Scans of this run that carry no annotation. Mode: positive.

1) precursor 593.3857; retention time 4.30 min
mass_to_charge = np.array([119.0757, 121.0819, 193.1193, 225.1117, 255.0964, 267.1583, 293.1756, 306.1716, 311.1383, 351.1841, 367.1683, 384.2081, 423.2164, 463.2657, 537.3345, 590.3813, 591.3167, 593.3836])
relInt = np.array([26, 31, 28, 32, 33, 28, 39, 31, 27, 40, 31, 38, 36, 27, 34, 35, 102, 999])

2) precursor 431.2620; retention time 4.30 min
mass_to_charge = np.array([85.0657, 89.0582, 123.0461, 125.1022, 145.0973, 171.1026, 186.0585, 199.0801, 223.1661, 247.1622, 304.1609, 374.3070, 411.2350, 415.2402, 428.7311, 429.2310, 429.2781, 431.2601])
relInt = np.array([33, 33, 36, 35, 44, 65, 32, 37, 31, 36, 33, 31, 39, 47, 35, 105, 47, 999])

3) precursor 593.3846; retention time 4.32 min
mass_to_charge = np.array([123.1251, 160.0816, 234.1217, 249.1496, 265.1256, 293.1273, 308.1893, 311.1791, 379.2114, 458.8481, 473.2329, 537.3042, 555.2573, 583.1929, 590.1742, 591.3011, 591.3420, 593.3845])
relInt = np.array([35, 35, 38, 63, 41, 52, 36, 54, 41, 37, 38, 49, 40, 36, 65, 116, 116, 999])

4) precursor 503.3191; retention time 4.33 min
mass_to_charge = np.array([95.0506, 109.1053, 138.0971, 155.1071, 157.1041, 175.1340, 184.0669, 213.1086, 216.0596, 251.0407, 251.1437, 346.9908, 377.2294, 500.3314, 501.2500, 501.2852, 501.3230, 503.3190])
relInt = np.array([32, 32, 39, 32, 39, 36, 32, 38, 35, 32, 34, 35, 32, 34, 60, 44, 66, 999])

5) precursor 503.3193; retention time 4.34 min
mass_to_charge = np.array([93.0284, 95.0466, 109.0642, 135.0840, 169.1231, 249.0915, 283.1830, 303.2159, 311.8321, 416.7152, 447.3141, 464.2561, 465.3274, 469.2619, 483.2876, 487.3516, 501.2797, 503.3166])
relInt = np.array([23, 20, 20, 38, 23, 30, 22, 30, 21, 37, 26, 23, 30, 34, 31, 38, 62, 999])

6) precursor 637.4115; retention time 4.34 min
mass_to_charge = np.array([159.0846, 163.1080, 181.0849, 207.1774, 237.1238, 261.0964, 309.2109, 331.1811, 349.1632, 367.2103, 385.1913, 463.6640, 634.3545, 635.2423, 635.3129, 635.3511, 635.3767, 637.4121])
relInt = np.array([40, 48, 44, 42, 43, 44, 48, 62, 57, 56, 54, 52, 128, 51, 71, 97, 115, 999])

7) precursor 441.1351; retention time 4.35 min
mass_to_charge = np.array([106.0670, 133.1256, 147.0657, 159.0651, 194.0646, 233.1405, 245.1337, 246.1462, 264.1467, 280.1354, 294.1187, 298.1890, 312.1261, 426.1240, 438.2198, 439.2322, 439.3098, 441.1318])
relInt = np.array([123, 123, 165, 117, 123, 172, 120, 185, 198, 140, 114, 117, 999, 185, 156, 188, 165, 681])

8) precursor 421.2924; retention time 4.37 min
mass_to_charge = np.array([121.0917, 134.1005, 150.9764, 159.1149, 217.1555, 221.0764, 284.0072, 341.1848, 361.2348, 370.1959, 381.1425, 388.2138, 403.2771, 413.2155, 419.1964, 419.2338, 419.2698, 421.2881])
relInt = np.array([79, 51, 68, 62, 60, 79, 52, 64, 111, 59, 52, 59, 95, 52, 89, 189, 208, 999])

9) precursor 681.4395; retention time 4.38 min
mass_to_charge = np.array([83.0481, 178.1233, 206.0948, 246.1442, 288.2047, 295.1055, 343.1252, 351.2097, 353.2238, 384.1682, 414.1826, 605.3585, 660.3820, 678.3566, 678.3994, 679.3387, 679.3770, 681.4392])
relInt = np.array([70, 68, 68, 78, 66, 70, 68, 98, 102, 72, 66, 78, 76, 98, 74, 70, 131, 999])

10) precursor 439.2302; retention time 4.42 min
mass_to_charge = np.array([86.0934, 123.0443, 125.0943, 127.1123, 183.0881, 209.1045, 233.1361, 234.1475, 251.1221, 281.0717, 289.2250, 323.0918, 383.1699, 425.3076, 436.2716, 437.2056, 437.2624, 439.2255])
relInt = np.array([58, 64, 55, 64, 64, 64, 99, 73, 87, 87, 81, 69, 57, 58, 66, 80, 207, 999])

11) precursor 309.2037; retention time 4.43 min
mass_to_charge = np.array([107.0461, 117.0690, 133.0596, 137.0603, 147.0428, 147.0798, 153.0531, 154.0878, 161.0604, 162.0652, 203.0861, 207.0850, 229.0887, 235.0739, 267.1093, 268.0977, 291.1940, 309.2024])
relInt = np.array([160, 136, 130, 362, 238, 130, 112, 130, 477, 190, 178, 145, 124, 287, 124, 118, 145, 999])

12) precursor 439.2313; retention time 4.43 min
mass_to_charge = np.array([123.0838, 139.1076, 142.0621, 163.0585, 179.0576, 198.1256, 209.1160, 210.0474, 219.1216, 233.1396, 251.1247, 267.1181, 301.1066, 312.1259, 423.1210, 436.2698, 437.2396, 439.2292])
relInt = np.array([54, 56, 40, 48, 53, 43, 42, 40, 42, 62, 55, 49, 42, 120, 66, 90, 80, 999])

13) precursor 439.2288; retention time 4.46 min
mass_to_charge = np.array([139.1104, 140.1140, 155.1091, 197.0631, 199.0965, 211.0939, 229.1496, 246.1467, 264.1577, 267.1068, 291.1217, 294.1164, 312.1266, 365.2051, 436.2803, 437.2076, 437.2567, 439.2286])
relInt = np.array([117, 44, 100, 45, 51, 61, 53, 48, 53, 57, 45, 112, 52, 43, 143, 56, 164, 999])

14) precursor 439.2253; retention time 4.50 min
mass_to_charge = np.array([139.1126, 147.1173, 151.1098, 171.1073, 184.0819, 195.1076, 204.1382, 233.1198, 233.1423, 246.1493, 267.1128, 279.2462, 281.1858, 294.1150, 312.1293, 423.1215, 437.2416, 437.2784])
relInt = np.array([999, 256, 280, 416, 272, 336, 248, 304, 567, 408, 296, 272, 264, 639, 456, 775, 440, 472])

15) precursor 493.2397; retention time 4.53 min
mass_to_charge = np.array([120.0797, 167.0683, 174.0597, 184.0666, 211.1356, 249.1077, 249.1522, 307.1485, 341.1346, 380.1741, 387.6664, 417.2683, 483.7490, 490.2748, 491.1689, 491.2591, 491.3083, 493.2392])
relInt = np.array([88, 85, 88, 140, 94, 344, 94, 91, 94, 121, 105, 105, 102, 102, 96, 264, 118, 999])

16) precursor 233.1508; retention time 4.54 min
mass_to_charge = np.array([110.9737, 119.0789, 147.1159, 153.1273, 177.0691, 181.0880, 192.9729, 225.0497, 233.1493])
relInt = np.array([50, 82, 80, 45, 85, 50, 66, 66, 999])

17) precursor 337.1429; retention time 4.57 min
mass_to_charge = np.array([121.0976, 128.0681, 151.1016, 158.0761, 159.0831, 190.0973, 221.0948, 229.1564, 236.1173, 241.1456, 255.1260, 280.1102, 280.1431, 295.1349, 296.1338, 309.1510, 335.2192, 337.1465])
relInt = np.array([78, 80, 75, 73, 78, 272, 73, 71, 160, 80, 78, 128, 75, 999, 187, 85, 686, 272])

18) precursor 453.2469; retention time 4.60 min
mass_to_charge = np.array([109.0644, 131.0881, 161.1003, 169.1176, 183.0865, 191.0692, 192.0477, 192.0884, 219.1064, 223.1073, 237.1342, 304.1128, 318.1551, 351.2143, 417.2795, 450.2929, 451.2515, 453.2440])
relInt = np.array([88, 54, 54, 64, 54, 60, 60, 60, 52, 60, 52, 62, 65, 71, 52, 67, 101, 999])

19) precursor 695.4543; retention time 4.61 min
mass_to_charge = np.array([184.0727, 213.1601, 241.0940, 264.1567, 306.1097, 361.1204, 367.0795, 367.1775, 383.1597, 398.2886, 440.1833, 447.2955, 535.2142, 692.3832, 692.5237, 693.3311, 693.4049, 695.4551])
relInt = np.array([75, 59, 81, 76, 71, 69, 63, 75, 64, 73, 76, 73, 66, 80, 69, 86, 169, 999])

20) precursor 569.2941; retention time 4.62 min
mass_to_charge = np.array([109.0994, 123.0813, 125.0974, 181.0851, 231.1886, 309.1468, 310.1701, 317.6634, 325.1556, 345.1411, 373.7164, 395.2086, 408.2563, 409.2140, 566.3339, 566.3674, 567.3073, 569.2939])
relInt = np.array([80, 78, 84, 82, 76, 145, 80, 100, 74, 76, 74, 119, 125, 80, 98, 139, 330, 999])

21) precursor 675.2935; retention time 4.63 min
mass_to_charge = np.array([117.0990, 175.1313, 309.1519, 310.1502, 319.2228, 346.1328, 349.1406, 350.1438, 351.1285, 351.1705, 367.1888, 395.2047, 401.1269, 500.1897, 509.2187, 509.7134, 510.7026, 673.3728])
relInt = np.array([82, 76, 180, 130, 59, 54, 999, 180, 73, 59, 80, 62, 57, 57, 92, 63, 77, 82])

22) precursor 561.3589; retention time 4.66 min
mass_to_charge = np.array([173.1315, 183.0384, 183.1297, 227.0988, 227.1226, 307.1865, 345.2028, 350.1836, 350.2413, 377.2431, 445.2570, 503.3034, 541.2979, 541.3751, 559.2487, 559.2927, 559.3305, 561.3553])
relInt = np.array([47, 55, 46, 58, 42, 41, 42, 59, 41, 61, 63, 45, 89, 62, 42, 100, 127, 999])

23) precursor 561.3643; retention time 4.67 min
mass_to_charge = np.array([99.0438, 121.0610, 137.0572, 182.9317, 209.0475, 249.1455, 265.1092, 291.0658, 360.1222, 393.2228, 445.2824, 513.8016, 515.2973, 541.2855, 541.3180, 558.4213, 559.3276, 561.3583])
relInt = np.array([66, 39, 43, 28, 30, 26, 36, 26, 33, 29, 32, 31, 40, 28, 31, 32, 137, 999])

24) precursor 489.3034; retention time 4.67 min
mass_to_charge = np.array([81.0684, 147.0778, 179.1023, 191.0602, 193.1407, 209.1162, 221.1368, 231.0941, 262.1393, 343.2337, 377.2192, 435.3328, 454.2473, 469.3400, 486.2993, 487.2177, 487.3137, 489.3049])
relInt = np.array([70, 57, 56, 49, 59, 48, 61, 62, 78, 61, 49, 56, 56, 59, 53, 70, 126, 999])

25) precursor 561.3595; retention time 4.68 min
mass_to_charge = np.array([169.0890, 185.0637, 245.1568, 255.0600, 275.1181, 277.1262, 325.1935, 375.1981, 377.2343, 381.2748, 403.2532, 405.2213, 465.2668, 525.3230, 542.3083, 559.2303, 559.3207, 561.3618])
relInt = np.array([35, 31, 32, 36, 31, 33, 36, 31, 31, 35, 33, 32, 37, 35, 32, 36, 169, 999])

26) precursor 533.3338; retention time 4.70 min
mass_to_charge = np.array([125.0977, 184.0730, 245.1409, 345.2255, 355.2101, 362.2116, 369.2361, 373.2188, 387.2429, 395.7141, 497.3021, 499.2781, 515.3207, 516.3232, 518.3285, 530.3323, 531.2916, 531.3599])
relInt = np.array([236, 383, 240, 360, 263, 201, 283, 802, 325, 194, 248, 209, 651, 248, 252, 341, 999, 391])

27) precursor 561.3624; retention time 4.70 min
mass_to_charge = np.array([93.0377, 149.0882, 191.1412, 205.9460, 213.1068, 252.0743, 333.2027, 334.7174, 415.2260, 515.5984, 517.6819, 525.3013, 529.3980, 558.2567, 558.3199, 559.2278, 559.3241, 561.3572])
relInt = np.array([34, 37, 37, 30, 37, 46, 44, 31, 62, 36, 37, 40, 31, 46, 44, 119, 150, 999])

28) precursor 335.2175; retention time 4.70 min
mass_to_charge = np.array([105.0473, 111.0783, 123.0688, 151.0917, 159.1233, 179.0659, 181.1222, 189.1250, 215.1037, 223.0925, 263.1602, 271.2021, 271.2334, 272.2051, 299.1147, 333.1625, 333.2024, 335.2207])
relInt = np.array([49, 110, 47, 57, 50, 52, 52, 79, 65, 74, 59, 95, 52, 50, 52, 77, 194, 999])

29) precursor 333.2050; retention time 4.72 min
mass_to_charge = np.array([83.0461, 96.0836, 97.1014, 133.0956, 157.0994, 177.1609, 192.1715, 205.1242, 214.0972, 230.1073, 236.0494, 250.1034, 253.1773, 290.6792, 320.1520, 325.1768, 331.1867, 333.2070])
relInt = np.array([90, 93, 130, 104, 96, 75, 72, 84, 84, 72, 72, 87, 101, 116, 81, 110, 426, 999])

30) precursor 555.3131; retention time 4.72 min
mass_to_charge = np.array([127.1127, 153.0981, 227.1250, 266.1545, 284.1172, 336.6707, 360.2032, 369.2586, 379.2280, 395.2041, 424.1860, 537.3375, 539.3624, 552.3220, 553.2184, 553.2700, 553.3111, 555.3165])
relInt = np.array([250, 179, 210, 116, 163, 119, 150, 185, 119, 138, 125, 157, 182, 150, 122, 298, 479, 999])

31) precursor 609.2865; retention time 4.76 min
mass_to_charge = np.array([135.0789, 193.0876, 209.0715, 211.0907, 222.1030, 246.1420, 275.1219, 277.1064, 279.0839, 326.0976, 339.1573, 423.1979, 435.1966, 465.1536, 606.2845, 607.3177, 607.3438, 609.2900])
relInt = np.array([109, 97, 102, 104, 87, 104, 104, 140, 99, 97, 92, 104, 92, 97, 121, 227, 295, 999])

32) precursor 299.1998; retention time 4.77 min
mass_to_charge = np.array([93.0679, 95.0835, 121.0282, 133.0647, 139.0819, 145.1005, 157.1114, 167.0808, 205.1328, 255.1598, 262.2180, 266.1446, 279.2367, 281.1749, 283.1664, 284.1798, 297.1906, 299.2018])
relInt = np.array([73, 85, 77, 162, 106, 369, 73, 85, 87, 70, 81, 75, 193, 106, 83, 85, 126, 999])

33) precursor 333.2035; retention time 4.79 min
mass_to_charge = np.array([81.0712, 95.0843, 121.1019, 133.0973, 135.0820, 147.0725, 153.1237, 163.0192, 168.0361, 171.9811, 184.0676, 195.1820, 196.1652, 241.0740, 260.1096, 287.2137, 331.1877, 333.2062])
relInt = np.array([220, 93, 105, 77, 77, 105, 86, 89, 102, 77, 144, 118, 83, 83, 115, 89, 153, 999])

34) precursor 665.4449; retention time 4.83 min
mass_to_charge = np.array([184.0750, 229.0490, 306.1714, 317.1685, 333.1816, 351.1751, 351.2086, 376.2051, 435.7539, 491.3207, 608.4106, 610.8136, 613.3549, 662.3574, 663.2925, 663.3568, 663.4354, 665.4448])
relInt = np.array([38, 30, 32, 28, 30, 48, 33, 33, 34, 35, 32, 30, 30, 40, 51, 80, 84, 999])

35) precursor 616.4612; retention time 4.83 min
mass_to_charge = np.array([117.0907, 225.9273, 247.9333, 267.9423, 269.9358, 289.9409, 291.9380, 311.9462, 349.9606, 393.9710, 413.9753, 455.9946, 475.9925, 477.9861, 540.0063, 558.0123, 599.4384, 616.4667])
relInt = np.array([412, 370, 376, 400, 289, 382, 328, 385, 358, 523, 502, 286, 457, 584, 740, 442, 433, 999])

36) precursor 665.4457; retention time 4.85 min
mass_to_charge = np.array([144.0995, 173.1327, 195.0615, 225.1559, 273.1470, 333.1742, 351.2092, 403.2030, 415.1817, 442.4803, 589.2532, 623.3397, 662.4193, 663.3281, 663.3873, 663.4341, 663.5005, 665.4439])
relInt = np.array([21, 21, 34, 20, 19, 28, 29, 19, 20, 22, 25, 20, 20, 58, 38, 53, 21, 999])

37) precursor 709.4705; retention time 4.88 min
mass_to_charge = np.array([104.1033, 223.0239, 279.1966, 282.1423, 295.2220, 345.1368, 351.2113, 363.1961, 373.1987, 377.2363, 377.2818, 410.1956, 613.0244, 707.2808, 707.3521, 707.4065, 707.4623, 709.4674])
relInt = np.array([29, 23, 24, 31, 39, 23, 50, 25, 26, 30, 23, 27, 25, 25, 49, 48, 37, 999])

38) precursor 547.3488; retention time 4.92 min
mass_to_charge = np.array([197.0494, 205.0757, 225.1734, 227.1227, 239.1388, 279.2536, 289.1395, 293.2120, 333.2089, 335.1796, 359.2455, 387.2370, 389.2480, 426.2138, 529.3412, 545.2643, 545.3398, 547.3536])
relInt = np.array([119, 139, 119, 231, 122, 136, 143, 197, 139, 139, 370, 408, 146, 129, 299, 289, 999, 887])

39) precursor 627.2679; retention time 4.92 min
mass_to_charge = np.array([189.1202, 213.0405, 245.0686, 263.1585, 283.1579, 335.2231, 338.9478, 439.1617, 453.1818, 457.6600, 623.0333, 624.0377, 624.3385, 624.3763, 625.0391, 625.2828, 625.3572, 627.2698])
relInt = np.array([113, 154, 144, 104, 108, 125, 104, 214, 116, 99, 140, 999, 113, 101, 164, 130, 221, 544])

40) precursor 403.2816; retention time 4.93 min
mass_to_charge = np.array([81.0691, 98.9743, 151.0297, 181.1265, 183.1781, 187.1309, 209.1275, 213.0390, 240.2316, 243.1358, 283.0914, 328.6840, 345.2394, 357.2053, 363.1767, 397.2330, 401.2276, 403.2813])
relInt = np.array([150, 95, 98, 118, 98, 131, 108, 95, 95, 131, 98, 108, 176, 98, 98, 108, 222, 999])

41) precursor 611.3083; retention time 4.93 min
mass_to_charge = np.array([83.0504, 83.0844, 97.0800, 175.1127, 201.0551, 211.0948, 227.1277, 245.0643, 245.1592, 281.0748, 322.1349, 423.1906, 437.2234, 575.2570, 608.3871, 609.3221, 609.3708, 611.3036])
relInt = np.array([37, 52, 38, 38, 37, 80, 64, 44, 39, 38, 37, 165, 94, 44, 70, 180, 70, 999])

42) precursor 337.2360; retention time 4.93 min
mass_to_charge = np.array([108.0842, 109.1022, 152.9855, 153.1260, 161.0635, 189.1730, 194.1527, 197.1299, 198.1335, 220.1061, 226.2164, 271.0548, 271.2099, 272.1986, 320.2089, 335.2141, 335.2558, 337.2330])
relInt = np.array([86, 79, 66, 102, 57, 66, 86, 57, 68, 61, 63, 70, 136, 68, 66, 999, 72, 535])

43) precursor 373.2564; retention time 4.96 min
mass_to_charge = np.array([99.0417, 107.0854, 112.0813, 130.9988, 133.0608, 137.0975, 155.0851, 168.0865, 200.0417, 213.0951, 227.0541, 240.9387, 279.2008, 293.9254, 309.9936, 362.2169, 371.2169, 373.2541])
relInt = np.array([49, 59, 67, 53, 67, 47, 63, 55, 51, 65, 80, 53, 63, 59, 63, 57, 74, 999])

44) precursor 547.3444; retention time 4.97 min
mass_to_charge = np.array([164.1197, 171.1187, 213.1055, 227.1028, 265.1336, 273.1521, 320.1544, 433.2956, 443.2475, 447.2388, 508.3736, 527.3196, 529.2926, 529.3485, 544.3623, 544.4045, 545.3434, 547.3474])
relInt = np.array([31, 25, 27, 27, 30, 26, 27, 27, 35, 26, 24, 28, 32, 28, 26, 24, 152, 999])

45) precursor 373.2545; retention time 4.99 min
mass_to_charge = np.array([93.0659, 101.0571, 123.1106, 133.0622, 142.0885, 143.0868, 160.0479, 173.0543, 187.0413, 198.1592, 214.1670, 235.2023, 255.2057, 257.1261, 302.9659, 313.2278, 326.1509, 373.2572])
relInt = np.array([131, 131, 93, 90, 100, 114, 131, 114, 121, 103, 93, 155, 90, 124, 96, 114, 96, 999])

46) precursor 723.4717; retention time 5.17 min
mass_to_charge = np.array([183.1036, 184.0746, 195.1146, 209.0387, 209.1570, 268.1607, 305.0848, 318.2033, 345.2484, 357.2026, 405.2083, 407.2681, 411.7387, 413.2752, 495.0493, 720.4249, 721.3539, 721.4211])
relInt = np.array([319, 999, 329, 404, 351, 415, 319, 425, 383, 340, 351, 361, 329, 574, 329, 765, 935, 489])

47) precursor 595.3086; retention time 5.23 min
mass_to_charge = np.array([148.1016, 166.0881, 200.0807, 224.0789, 227.1188, 229.1448, 264.2032, 286.2249, 407.2001, 408.2148, 412.3323, 423.1968, 437.2202, 575.0775, 575.2798, 592.3638, 593.3378, 595.3069])
relInt = np.array([29, 33, 34, 48, 35, 30, 33, 30, 133, 41, 36, 35, 50, 31, 39, 32, 145, 999])

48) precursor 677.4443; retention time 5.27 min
mass_to_charge = np.array([85.0679, 121.0637, 158.9005, 184.0712, 339.1902, 363.2614, 383.1827, 396.3010, 492.2212, 521.3599, 532.3320, 539.9987, 666.8526, 674.4019, 674.4786, 675.3557, 675.4058, 677.4418])
relInt = np.array([36, 42, 36, 32, 33, 34, 37, 34, 32, 33, 33, 37, 34, 37, 34, 46, 77, 999])

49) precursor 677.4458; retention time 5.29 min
mass_to_charge = np.array([89.0632, 98.0799, 109.0980, 135.1206, 163.1157, 184.0680, 211.1103, 246.1445, 325.2407, 366.2589, 428.1894, 433.2540, 469.2343, 481.2913, 505.3172, 675.3212, 675.4304, 677.4442])
relInt = np.array([29, 38, 33, 32, 32, 31, 30, 30, 32, 32, 30, 32, 34, 34, 52, 51, 38, 999])

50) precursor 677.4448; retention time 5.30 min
mass_to_charge = np.array([119.0824, 159.0812, 164.1171, 166.0825, 184.0692, 309.1799, 325.1864, 366.1943, 377.2994, 383.2090, 439.1264, 448.1695, 486.3055, 515.3093, 639.3395, 675.4197, 675.4468, 677.4436])
relInt = np.array([35, 31, 33, 33, 65, 40, 31, 31, 38, 40, 33, 31, 37, 42, 32, 37, 47, 999])

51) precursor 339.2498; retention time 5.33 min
mass_to_charge = np.array([81.0681, 107.0485, 109.1013, 139.1113, 149.0944, 162.0651, 165.1295, 174.0982, 233.0638, 245.0717, 247.1599, 268.1374, 289.1045, 303.1807, 321.2546, 323.2525, 325.2368, 339.2529])
relInt = np.array([91, 78, 118, 98, 88, 74, 78, 111, 74, 81, 81, 84, 108, 95, 155, 162, 78, 999])

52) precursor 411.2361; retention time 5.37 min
mass_to_charge = np.array([133.0633, 135.1132, 155.1474, 163.1109, 189.1634, 191.0984, 205.1909, 234.1295, 235.1527, 248.1554, 249.1906, 275.2067, 376.3434, 377.2265, 387.1510, 405.1703, 409.3410, 411.2339])
relInt = np.array([49, 54, 97, 52, 70, 60, 51, 47, 47, 49, 62, 54, 66, 51, 95, 62, 58, 999])

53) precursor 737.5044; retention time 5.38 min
mass_to_charge = np.array([126.0876, 153.0903, 172.1125, 184.0704, 202.0899, 219.1360, 227.0602, 347.2271, 406.1733, 411.2378, 427.2143, 453.3317, 538.7854, 549.3458, 550.4293, 678.4446, 734.4307, 737.5023])
relInt = np.array([16, 21, 14, 17, 15, 13, 18, 14, 14, 15, 15, 14, 15, 15, 17, 16, 18, 999])

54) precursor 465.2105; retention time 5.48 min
mass_to_charge = np.array([93.0722, 95.0838, 133.0887, 144.0744, 165.0946, 207.1014, 229.1391, 233.1300, 240.9825, 256.1273, 385.2947, 386.2997, 401.2763, 419.1781, 444.3501, 449.2690, 459.1972, 463.3113])
relInt = np.array([89, 78, 73, 84, 99, 78, 76, 73, 86, 107, 999, 235, 78, 76, 73, 73, 76, 76])

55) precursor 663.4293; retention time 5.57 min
mass_to_charge = np.array([87.0426, 123.0779, 133.0860, 146.1002, 147.0820, 163.1479, 315.2007, 335.1729, 339.1587, 339.1979, 340.1988, 396.7376, 397.2289, 415.2569, 603.4144, 637.3787, 661.3719, 663.4316])
relInt = np.array([57, 80, 102, 59, 59, 69, 62, 100, 109, 78, 66, 62, 57, 83, 67, 57, 71, 999])

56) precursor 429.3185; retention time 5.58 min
mass_to_charge = np.array([145.1014, 149.1383, 151.1115, 159.1082, 171.0845, 177.1131, 177.1643, 225.1903, 229.0706, 233.1516, 235.2082, 327.2194, 327.3123, 351.2441, 409.3509, 414.1739, 427.2885, 429.3195])
relInt = np.array([64, 73, 57, 57, 64, 71, 57, 64, 57, 75, 77, 55, 62, 97, 132, 62, 68, 999])

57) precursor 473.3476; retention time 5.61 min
mass_to_charge = np.array([89.0587, 96.0535, 117.0949, 121.0974, 137.1363, 145.1245, 167.1085, 175.1326, 210.1517, 213.1135, 256.1834, 334.2269, 408.2914, 453.3501, 455.2975, 455.3239, 471.3211, 473.3412])
relInt = np.array([122, 85, 131, 97, 100, 100, 129, 95, 83, 97, 83, 95, 85, 126, 141, 114, 117, 999])

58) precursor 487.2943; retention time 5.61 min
mass_to_charge = np.array([117.0914, 133.0928, 177.1124, 189.0902, 240.9809, 258.9937, 276.9985, 365.1467, 383.1568, 401.1609, 407.3391, 408.3387, 419.1729, 420.1849, 424.1843, 437.1852, 442.1949, 443.1927])
relInt = np.array([108, 196, 155, 131, 164, 166, 108, 641, 422, 500, 999, 312, 842, 260, 360, 331, 771, 194])

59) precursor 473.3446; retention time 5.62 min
mass_to_charge = np.array([81.0682, 109.1005, 111.0750, 117.0876, 143.1049, 175.1312, 176.1277, 195.1201, 233.1764, 249.1597, 329.2351, 349.2590, 429.2689, 455.3056, 456.3454, 469.3292, 471.3122, 473.3440])
relInt = np.array([62, 62, 59, 95, 57, 78, 59, 78, 123, 79, 56, 65, 64, 56, 79, 76, 149, 999])

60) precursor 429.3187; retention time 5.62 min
mass_to_charge = np.array([99.0792, 117.0909, 137.1054, 157.1000, 168.1006, 175.1291, 211.1491, 323.2895, 369.1498, 394.3534, 403.1338, 409.3616, 410.3401, 415.3236, 423.1675, 427.2943, 427.3592, 429.3156])
relInt = np.array([76, 112, 72, 116, 78, 89, 103, 76, 72, 72, 74, 74, 87, 80, 72, 85, 114, 999])

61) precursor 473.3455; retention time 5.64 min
mass_to_charge = np.array([111.0791, 117.0906, 133.1017, 135.0775, 143.0903, 173.1008, 175.1307, 175.1643, 176.1327, 179.1269, 195.1146, 197.1227, 199.1518, 369.1965, 435.3092, 466.1507, 471.3455, 473.3430])
relInt = np.array([61, 140, 62, 58, 65, 55, 123, 59, 59, 56, 82, 82, 62, 59, 58, 62, 141, 999])

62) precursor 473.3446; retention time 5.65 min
mass_to_charge = np.array([99.0767, 117.0915, 146.1110, 150.0951, 175.1033, 175.1321, 177.1278, 209.1328, 219.1756, 261.1279, 271.1967, 357.2863, 427.2156, 453.2893, 455.3565, 457.3706, 471.3323, 473.3443])
relInt = np.array([65, 145, 63, 77, 71, 109, 83, 65, 103, 81, 61, 63, 69, 73, 65, 101, 73, 999])

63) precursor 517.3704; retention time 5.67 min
mass_to_charge = np.array([89.0603, 107.0953, 109.1021, 184.0713, 202.0943, 205.1912, 211.1827, 215.1294, 295.2162, 331.2225, 393.2867, 405.2838, 419.2806, 497.3138, 501.3221, 515.2888, 515.3257, 517.3746])
relInt = np.array([86, 73, 84, 139, 71, 71, 94, 71, 86, 68, 84, 76, 84, 73, 112, 102, 209, 999])

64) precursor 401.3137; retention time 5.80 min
mass_to_charge = np.array([81.0684, 109.1013, 133.1004, 147.1188, 158.0994, 161.0965, 171.1175, 181.0891, 205.1608, 263.1762, 269.2638, 282.2791, 311.2406, 341.2165, 342.2628, 355.3017, 384.2969, 399.3133])
relInt = np.array([465, 534, 767, 438, 410, 493, 999, 424, 780, 479, 424, 534, 657, 712, 452, 465, 452, 698])

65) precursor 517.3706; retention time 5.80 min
mass_to_charge = np.array([111.0781, 135.0828, 145.1088, 171.0689, 177.1042, 184.0732, 187.1857, 195.0710, 305.1606, 413.1550, 449.1553, 454.1716, 454.6709, 472.2307, 473.1853, 515.3160, 515.3818, 517.3709])
relInt = np.array([88, 132, 98, 91, 117, 381, 98, 101, 98, 117, 126, 104, 88, 107, 104, 195, 117, 999])

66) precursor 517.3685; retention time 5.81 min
mass_to_charge = np.array([95.0840, 125.0963, 139.0724, 151.1147, 184.0628, 355.2799, 371.2400, 393.3244, 397.1694, 431.1547, 449.1653, 451.2012, 454.1587, 456.1978, 471.1979, 514.3605, 515.3745, 517.3695])
relInt = np.array([114, 140, 81, 76, 102, 76, 88, 78, 112, 247, 86, 102, 119, 107, 81, 93, 243, 999])

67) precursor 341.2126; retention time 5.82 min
mass_to_charge = np.array([85.0476, 85.1005, 91.0566, 92.0574, 93.0654, 95.0807, 111.0785, 147.1127, 154.0931, 171.0077, 172.0100, 185.0264, 199.0430, 227.0605, 307.2196, 321.2189, 323.2198, 341.2156])
relInt = np.array([54, 93, 85, 56, 54, 52, 54, 64, 56, 91, 75, 89, 85, 66, 54, 56, 54, 999])

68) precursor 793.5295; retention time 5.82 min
mass_to_charge = np.array([81.0695, 149.0720, 227.1289, 251.1246, 288.1755, 383.2232, 383.2774, 450.3853, 611.4018, 627.3067, 634.3892, 675.4657, 693.4749, 694.4752, 695.4697, 715.5156, 791.3932, 793.5271])
relInt = np.array([41, 23, 35, 27, 22, 35, 22, 25, 31, 30, 33, 27, 182, 58, 34, 32, 27, 999])

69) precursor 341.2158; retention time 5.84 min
mass_to_charge = np.array([87.1035, 91.0514, 92.0533, 93.0716, 97.1039, 131.0842, 143.0867, 167.0133, 171.0106, 195.0497, 199.0382, 201.0274, 211.1120, 221.1611, 251.1778, 269.1633, 303.1610, 341.2135])
relInt = np.array([87, 225, 84, 77, 90, 90, 116, 80, 395, 148, 157, 90, 103, 109, 112, 84, 80, 999])

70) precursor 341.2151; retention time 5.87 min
mass_to_charge = np.array([85.0986, 91.0495, 102.0631, 112.9911, 172.0851, 185.0244, 199.0575, 200.0462, 209.0543, 213.0553, 229.2006, 269.1219, 282.2812, 298.2710, 306.1804, 315.1971, 339.2539, 341.2134])
relInt = np.array([92, 198, 92, 86, 79, 254, 92, 105, 139, 132, 89, 79, 89, 129, 115, 145, 112, 999])

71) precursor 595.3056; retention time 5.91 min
mass_to_charge = np.array([121.0610, 133.1049, 171.1182, 211.0729, 214.0630, 223.0745, 239.0668, 251.1057, 263.1414, 279.1379, 295.1338, 384.1631, 559.2840, 560.2866, 577.2972, 578.3013, 593.3392, 593.3817])
relInt = np.array([124, 147, 116, 201, 175, 453, 139, 129, 152, 381, 716, 118, 999, 209, 847, 221, 288, 155])

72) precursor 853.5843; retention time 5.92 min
mass_to_charge = np.array([91.0525, 109.0679, 117.0977, 184.0719, 189.1283, 230.1133, 363.2577, 439.3594, 487.3104, 513.2883, 513.3340, 515.3276, 552.0345, 849.6596, 850.6228, 851.4622, 851.5919, 853.5847])
relInt = np.array([9, 9, 10, 12, 9, 10, 9, 9, 10, 9, 9, 13, 9, 11, 17, 11, 15, 999])

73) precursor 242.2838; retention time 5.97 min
mass_to_charge = np.array([85.0986, 107.0817, 109.0582, 187.0390, 196.1198, 240.1002, 242.2851])
relInt = np.array([55, 72, 55, 58, 113, 108, 999])

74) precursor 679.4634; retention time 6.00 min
mass_to_charge = np.array([87.0446, 135.0837, 189.1268, 221.1296, 254.1446, 337.2050, 339.1686, 341.2163, 343.2485, 359.2216, 646.3870, 658.1606, 660.9403, 661.4091, 676.4875, 677.3976, 677.4335, 679.4614])
relInt = np.array([47, 44, 48, 63, 47, 52, 44, 144, 45, 43, 49, 44, 43, 45, 43, 103, 111, 999])
